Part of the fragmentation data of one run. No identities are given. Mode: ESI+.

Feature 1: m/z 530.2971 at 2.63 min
<peaks>
229.1559 [1000]
155.0791 [590]
230.1543 [341]
383.2322 [245]
286.1764 [132]
284.1441 [118]
337.2167 [112]
217.1293 [110]
346.2165 [99]
302.1546 [95]
111.0712 [91]
279.0612 [89]
268.1522 [87]
120.0806 [77]
169.0881 [77]
240.1929 [73]
347.8433 [73]
127.0907 [71]
241.0729 [71]
354.0767 [71]
314.1647 [69]
198.1265 [67]
</peaks>

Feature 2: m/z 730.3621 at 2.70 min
<peaks>
244.1632 [1000]
730.3704 [655]
340.1322 [410]
70.0658 [239]
226.1540 [226]
217.1339 [208]
488.2833 [171]
147.1090 [146]
243.0928 [132]
257.0912 [125]
427.4183 [125]
129.1199 [101]
141.0928 [88]
312.1350 [86]
459.2127 [86]
246.1674 [83]
130.0878 [81]
166.0163 [78]
314.1767 [78]
531.3223 [78]
357.1186 [75]
365.1862 [73]
</peaks>

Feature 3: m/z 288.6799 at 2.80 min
<peaks>
110.0699 [1000]
178.1311 [975]
223.1548 [493]
251.1480 [193]
205.1417 [166]
83.0594 [162]
70.0672 [149]
206.1294 [141]
179.1380 [117]
116.0687 [99]
253.1573 [94]
269.1739 [90]
130.0444 [82]
143.0913 [80]
95.0578 [71]
132.0730 [65]
96.0771 [63]
150.0593 [61]
151.1153 [61]
94.0548 [59]
111.0685 [59]
102.0912 [57]
</peaks>

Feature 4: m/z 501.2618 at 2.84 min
<peaks>
230.1129 [1000]
337.2248 [440]
155.0778 [322]
233.1312 [274]
183.1464 [270]
217.1294 [237]
229.1001 [223]
261.1209 [214]
329.1885 [213]
252.1319 [198]
136.0748 [183]
213.0822 [171]
70.0645 [160]
184.0785 [154]
318.1423 [132]
365.2122 [130]
127.0848 [127]
408.1857 [122]
231.1102 [119]
301.1913 [106]
120.0807 [105]
290.1606 [95]
</peaks>

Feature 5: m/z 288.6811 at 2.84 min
<peaks>
110.0699 [1000]
223.1533 [877]
178.1339 [608]
251.1521 [351]
111.0781 [159]
95.0612 [157]
93.0460 [125]
179.1354 [121]
224.1504 [121]
270.1915 [116]
252.1569 [105]
173.0790 [92]
193.1306 [89]
116.0730 [85]
149.1079 [81]
276.0457 [78]
175.0553 [76]
231.1105 [76]
135.0932 [74]
211.1463 [74]
153.1039 [69]
254.1314 [69]
</peaks>

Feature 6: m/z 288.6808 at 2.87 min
<peaks>
110.0716 [1000]
178.1327 [691]
223.1532 [421]
116.0711 [278]
179.1385 [135]
138.0653 [116]
251.1482 [101]
252.1637 [88]
166.0572 [77]
117.0684 [63]
206.1225 [58]
152.1195 [56]
111.1049 [55]
136.0876 [55]
81.0465 [53]
249.1865 [51]
182.1165 [50]
70.0672 [48]
145.0418 [48]
165.1385 [47]
155.0978 [45]
86.0978 [43]
</peaks>

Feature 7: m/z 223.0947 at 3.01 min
<peaks>
179.0580 [1000]
207.0554 [333]
180.0576 [104]
152.0420 [74]
171.0497 [54]
153.0406 [51]
197.0908 [34]
130.0367 [33]
206.0983 [31]
165.0810 [30]
178.1299 [24]
204.0105 [23]
208.0545 [22]
97.9413 [20]
196.0904 [20]
181.0770 [20]
179.1226 [18]
</peaks>

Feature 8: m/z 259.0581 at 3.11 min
<peaks>
175.0608 [1000]
159.0677 [847]
162.0581 [480]
186.0629 [453]
172.0657 [387]
188.0741 [267]
118.0636 [247]
123.1100 [240]
147.0601 [240]
183.0726 [227]
158.0649 [220]
160.0738 [220]
134.0505 [200]
189.0719 [187]
163.0563 [173]
131.0636 [167]
173.0789 [147]
214.1205 [147]
145.0418 [140]
146.0723 [140]
198.0818 [133]
242.1531 [133]
</peaks>

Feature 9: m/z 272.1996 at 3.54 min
<peaks>
272.1977 [1000]
270.1867 [578]
172.0755 [349]
159.0640 [239]
184.0756 [174]
185.0771 [108]
146.1033 [79]
130.0660 [61]
169.0925 [61]
187.0525 [57]
246.1274 [55]
123.0819 [53]
212.1016 [51]
160.0776 [50]
192.9838 [48]
214.0742 [48]
138.1254 [46]
158.0652 [44]
179.0588 [40]
186.0828 [40]
211.1023 [40]
168.0842 [37]
</peaks>

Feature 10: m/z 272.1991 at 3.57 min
<peaks>
272.1969 [1000]
270.1844 [785]
159.0651 [514]
184.0741 [460]
185.0806 [365]
172.0772 [264]
198.0876 [161]
186.0951 [152]
199.0970 [152]
173.0874 [112]
175.0604 [109]
204.1291 [103]
167.0774 [92]
174.0532 [86]
183.0641 [86]
177.0343 [78]
165.0812 [72]
160.0708 [66]
203.0075 [63]
156.0998 [57]
168.0758 [57]
131.0792 [52]
</peaks>

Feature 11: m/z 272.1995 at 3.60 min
<peaks>
272.1989 [1000]
159.0627 [592]
270.1813 [430]
184.0728 [351]
172.0782 [302]
160.0733 [154]
198.0865 [148]
157.0502 [105]
175.0610 [99]
185.0764 [97]
146.0600 [77]
201.1166 [75]
186.0862 [69]
231.1710 [67]
145.0495 [65]
222.1506 [65]
216.1025 [63]
172.9951 [61]
132.0799 [59]
173.0745 [55]
214.1139 [49]
130.0658 [45]
</peaks>

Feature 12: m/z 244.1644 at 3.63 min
<peaks>
244.1667 [1000]
159.0633 [967]
172.0708 [350]
146.0568 [318]
175.0596 [312]
184.0722 [276]
183.0725 [151]
185.0844 [136]
173.0704 [128]
128.0455 [113]
186.0806 [113]
200.0603 [101]
147.0732 [92]
160.0694 [89]
162.0566 [86]
174.0614 [86]
217.1250 [86]
130.0658 [80]
168.0839 [80]
242.1566 [74]
101.9750 [56]
</peaks>

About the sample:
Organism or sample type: Pseudomonas aeruginosa
Mass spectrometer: microTOF LC
This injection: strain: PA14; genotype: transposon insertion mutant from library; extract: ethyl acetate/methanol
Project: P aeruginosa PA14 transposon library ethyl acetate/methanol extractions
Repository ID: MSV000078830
